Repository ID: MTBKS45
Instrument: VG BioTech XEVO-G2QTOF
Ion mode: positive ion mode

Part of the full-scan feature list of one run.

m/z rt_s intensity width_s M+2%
158.003 128 5.6e2 6 -
174.970 128 3.5e2 3 -
159.963 128 3.5e2 3 -
287.110 128 4.8e2 1 -
199.991 129 3.6e2 1 -
146.058 129 3.4e2 1 -
169.976 130 4.8e2 2 -
89.505 130 3.6e2 2 -
286.137 131 4.7e2 2 -
286.142 131 3.9e2 1 -
113.964 132 7.7e2 5 -
169.978 132 4.5e2 3 -
191.033 132 3.8e2 1 -
89.507 132 4.0e2 1 -
164.071 132 4.8e2 1 -
210.048 133 3.7e2 1 -
98.513 133 3.9e2 1 -
158.004 134 6.2e2 5 -
159.964 134 3.6e2 2 -
112.019 134 3.6e2 2 -
169.977 135 3.8e2 2 -
182.986 135 7.6e2 6 -
302.127 135 3.7e2 1 -
171.150 135 3.8e2 3 -
96.962 136 5.7e2 3 -
302.123 136 5.5e2 3 -
199.987 136 4.0e2 1 -
169.980 136 5.0e2 1 -
291.086 136 4.4e2 1 -
138.051 136 3.7e2 1 -
225.076 137 3.6e2 1 -
112.019 137 3.4e2 1 -
154.992 137 3.7e2 1 -
291.086 137 3.7e2 1 -
199.987 137 3.7e2 0 -
171.995 137 3.9e2 2 -
306.040 138 5.6e2 3 -
158.003 138 4.9e2 1 -
156.968 138 3.8e2 3 -
199.986 138 4.1e2 0 -
